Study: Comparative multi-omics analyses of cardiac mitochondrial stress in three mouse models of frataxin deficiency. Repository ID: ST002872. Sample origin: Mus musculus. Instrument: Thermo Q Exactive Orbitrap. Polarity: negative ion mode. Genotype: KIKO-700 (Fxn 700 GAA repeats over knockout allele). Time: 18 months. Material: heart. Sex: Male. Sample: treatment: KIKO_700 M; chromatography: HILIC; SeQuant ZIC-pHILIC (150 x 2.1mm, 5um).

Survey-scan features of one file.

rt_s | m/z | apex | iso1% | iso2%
11 | 122.025 | 3.1e5 | - | -
19 | 122.025 | 2.9e5 | - | -
29 | 89.024 | 1.4e6 | - | -
39 | 122.025 | 3.0e5 | - | -
46 | 112.052 | 3.7e6 | - | -
46 | 89.024 | 1.4e6 | - | -
64 | 89.024 | 1.3e6 | - | -
84 | 149.998 | 1.7e5 | - | -
86 | 122.025 | 2.4e5 | - | -
90 | 122.025 | 2.6e5 | - | -
96 | 88.004 | 9.6e5 | - | -
106 | 117.019 | 1.5e6 | - | -
106 | 89.024 | 1.3e6 | - | -
106 | 88.004 | 1.0e6 | - | -
106 | 122.025 | 2.5e5 | - | -
110 | 165.041 | 2.5e5 | - | -
113 | 417.322 | 3.7e5 | 27 | 4
113 | 374.245 | 1.8e5 | 26 | -
114 | 434.266 | 2.4e5 | 26 | -
114 | 313.078 | 1.5e5 | - | -
116 | 426.967 | 2.3e5 | 10 | -
117 | 265.148 | 8.1e6 | 13 | 4
118 | 239.060 | 2.9e5 | - | -
119 | 209.949 | 1.6e5 | 11 | 16
121 | 283.264 | 4.9e5 | 20 | -
123 | 255.233 | 5.7e5 | 18 | -
124 | 305.179 | 4.5e5 | 16 | 5
126 | 122.025 | 2.2e5 | - | -
127 | 168.989 | 3.7e6 | 3 | -
127 | 212.979 | 1.9e6 | 4 | -
134 | 199.170 | 6.6e5 | 12 | -
144 | 171.139 | 5.1e5 | 11 | -
152 | 157.123 | 6.3e5 | 11 | -
153 | 187.134 | 1.5e5 | 15 | -
162 | 143.108 | 5.0e5 | 8 | -
164 | 187.007 | 2.5e5 | 8 | -
168 | 239.032 | 2.7e5 | 8 | -
172 | 89.024 | 1.2e6 | - | -
172 | 122.025 | 2.1e5 | - | -
173 | 117.019 | 1.2e6 | - | -
173 | 88.004 | 9.2e5 | - | -
173 | 129.019 | 4.9e5 | - | -
176 | 242.176 | 1.8e5 | - | -
177 | 159.102 | 7.0e5 | - | -
177 | 129.092 | 2.1e5 | - | -
189 | 89.024 | 1.1e6 | - | -
192 | 112.986 | 2.2e6 | 2 | -
193 | 172.991 | 2.1e5 | - | -
197 | 122.025 | 1.8e5 | - | -
204 | 115.076 | 1.8e5 | - | -
209 | 122.025 | 1.9e5 | - | -
210 | 121.041 | 2.8e5 | 6 | -
231 | 122.025 | 1.9e5 | - | -
235 | 122.025 | 1.8e5 | - | -
239 | 129.030 | 1.6e5 | - | -
245 | 89.024 | 1.1e6 | - | -
252 | 131.071 | 1.8e5 | - | -
256 | 119.947 | 2.5e5 | - | -
260 | 89.024 | 1.1e6 | - | -
264 | 122.025 | 1.9e5 | - | -
270 | 114.936 | 2.4e5 | - | -
270 | 122.025 | 1.9e5 | - | -
286 | 111.020 | 1.6e6 | 7 | -
288 | 162.077 | 3.2e5 | 8 | -
297 | 122.025 | 1.6e5 | - | -
301 | 206.085 | 1.4e6 | 8 | 5
302 | 131.071 | 1.8e5 | 8 | -
302 | 122.025 | 1.6e5 | - | -
314 | 87.009 | 2.2e5 | - | -
314 | 135.012 | 2.0e5 | - | -
315 | 88.004 | 9.5e5 | - | -
316 | 117.056 | 5.8e5 | - | -
316 | 124.991 | 4.0e5 | - | -
317 | 141.017 | 2.9e6 | 5 | -
317 | 116.972 | 2.2e5 | - | -
321 | 117.019 | 1.1e6 | - | -
321 | 87.009 | 2.2e5 | 4 | -
322 | 326.110 | 5.2e7 | 12 | 2
322 | 302.066 | 1.4e7 | 11 | 32
322 | 329.085 | 4.5e6 | - | -
322 | 533.186 | 1.2e6 | 21 | 4
322 | 384.152 | 1.9e5 | 18 | -
322 | 81.529 | 1.5e5 | - | -
323 | 134.047 | 2.5e7 | 6 | -
323 | 266.089 | 1.1e7 | 11 | 1
323 | 117.056 | 1.2e6 | 7 | -
323 | 312.095 | 1.1e6 | 12 | 2
323 | 88.004 | 9.4e5 | - | -
323 | 135.044 | 4.6e5 | 6 | -
323 | 178.051 | 1.8e5 | - | -
324 | 141.017 | 3.2e6 | - | -
324 | 124.991 | 7.6e5 | - | -
324 | 348.092 | 3.2e5 | - | -
324 | 267.086 | 1.7e5 | - | -
326 | 330.089 | 4.8e5 | - | -
330 | 116.972 | 2.2e5 | - | -
330 | 299.006 | 1.5e5 | 11 | -
334 | 122.025 | 1.8e5 | - | -
335 | 89.024 | 1.1e6 | - | -
336 | 129.019 | 4.8e5 | - | -
